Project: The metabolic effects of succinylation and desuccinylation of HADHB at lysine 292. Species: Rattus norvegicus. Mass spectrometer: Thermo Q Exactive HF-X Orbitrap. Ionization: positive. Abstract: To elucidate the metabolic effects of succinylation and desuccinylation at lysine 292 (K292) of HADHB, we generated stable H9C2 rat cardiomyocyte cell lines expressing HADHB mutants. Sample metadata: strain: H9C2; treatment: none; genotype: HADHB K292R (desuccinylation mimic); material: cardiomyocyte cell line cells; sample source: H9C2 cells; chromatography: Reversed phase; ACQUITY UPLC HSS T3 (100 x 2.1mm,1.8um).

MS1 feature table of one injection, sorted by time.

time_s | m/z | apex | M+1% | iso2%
66 | 218.943 | 3.1e6 | - | -
66 | 129.055 | 2.7e6 | - | -
66 | 355.071 | 2.7e6 | 35 | -
66 | 235.170 | 1.9e6 | - | -
66 | 93.070 | 1.8e6 | - | -
66 | 113.096 | 1.7e6 | - | -
66 | 161.081 | 1.6e6 | - | -
66 | 197.041 | 1.5e6 | - | -
66 | 111.092 | 1.5e6 | - | -
66 | 173.117 | 1.4e6 | - | -
66 | 123.081 | 1.3e6 | - | -
66 | 143.070 | 1.2e6 | - | -
66 | 593.157 | 1.2e6 | - | -
66 | 217.180 | 1.1e6 | - | -
66 | 185.154 | 1.1e6 | - | -
66 | 229.907 | 1.1e6 | - | -
66 | 133.086 | 1.1e6 | - | -
66 | 316.999 | 1.1e6 | - | -
66 | 219.175 | 1.1e6 | - | -
66 | 115.095 | 9.8e5 | - | -
66 | 140.070 | 8.9e5 | - | -
66 | 348.858 | 8.8e5 | - | -
66 | 181.071 | 8.8e5 | - | -
66 | 419.316 | 8.4e5 | - | -
66 | 224.092 | 7.2e5 | - | -
66 | 212.113 | 7.0e5 | - | -
66 | 79.055 | 6.3e5 | - | -
66 | 154.131 | 6.0e5 | - | -
66 | 199.133 | 5.6e5 | - | -
66 | 239.149 | 5.6e5 | - | -
66 | 196.069 | 5.2e5 | - | -
67 | 145.050 | 6.9e6 | - | -
67 | 98.988 | 5.4e6 | - | -
67 | 371.101 | 3.6e6 | - | -
67 | 446.120 | 2.6e6 | - | -
67 | 98.993 | 2.0e6 | - | -
67 | 143.034 | 1.7e6 | - | -
67 | 171.138 | 1.6e6 | - | -
67 | 392.995 | 1.6e6 | - | -
67 | 177.055 | 1.2e6 | - | -
67 | 131.070 | 5.7e5 | - | -
68 | 366.723 | 5.8e6 | - | -
68 | 241.024 | 4.6e6 | - | -
68 | 352.055 | 4.6e6 | - | -
68 | 291.252 | 3.7e6 | - | -
68 | 85.029 | 3.4e6 | - | -
68 | 125.096 | 2.4e6 | - | -
68 | 112.051 | 1.4e6 | - | -
69 | 204.063 | 7.4e6 | - | -
69 | 90.046 | 6.8e6 | - | -
69 | 115.076 | 6.0e6 | - | -
69 | 214.086 | 5.8e6 | - | -
69 | 244.816 | 5.2e6 | 39 | -
69 | 635.142 | 4.8e6 | - | -
69 | 171.150 | 3.9e6 | - | -
69 | 143.107 | 3.5e6 | - | -
69 | 168.066 | 3.2e6 | - | -
69 | 299.062 | 2.0e6 | - | -
69 | 426.992 | 1.7e6 | - | -
69 | 84.045 | 6.7e6 | - | -
69 | 201.052 | 5.3e6 | - | -
69 | 113.035 | 4.9e6 | - | -
69 | 104.053 | 4.9e6 | - | -
69 | 191.048 | 4.8e6 | - | -
69 | 121.065 | 4.3e6 | - | -
69 | 124.040 | 4.2e6 | - | -
69 | 152.071 | 3.9e6 | - | -
69 | 137.060 | 3.7e6 | - | -
69 | 128.071 | 3.1e6 | - | -
69 | 185.061 | 2.9e6 | - | -
69 | 404.027 | 2.6e6 | - | -
69 | 686.095 | 2.6e6 | - | -
69 | 112.113 | 2.2e6 | - | -
70 | 196.131 | 7.9e6 | - | -
70 | 179.048 | 4.0e6 | - | -
70 | 444.033 | 3.2e6 | - | -
70 | 171.045 | 3.2e6 | - | -
71 | 166.067 | 8.6e6 | - | -
71 | 118.065 | 6.8e6 | - | -
71 | 137.132 | 4.1e6 | - | -
71 | 96.037 | 3.2e6 | - | -
71 | 109.065 | 2.9e6 | - | -
71 | 339.194 | 2.4e6 | - | -
71 | 152.016 | 2.1e6 | - | -
71 | 115.039 | 2.1e6 | - | -
71 | 332.186 | 1.9e6 | - | -
72 | 195.065 | 6.4e6 | - | -
72 | 133.099 | 3.6e6 | - | -
72 | 508.005 | 2.8e6 | - | -
72 | 212.043 | 2.3e6 | - | -
72 | 139.575 | 1.8e6 | - | -
72 | 85.065 | 1.8e6 | - | -
72 | 294.228 | 1.4e6 | - | -
72 | 193.068 | 2.9e6 | - | -
72 | 138.715 | 2.6e6 | - | -
72 | 210.024 | 1.7e6 | - | -
73 | 132.090 | 8.1e6 | - | -
73 | 132.112 | 6.7e6 | - | -
73 | 161.127 | 6.6e6 | - | -
73 | 262.906 | 2.3e6 | - | -
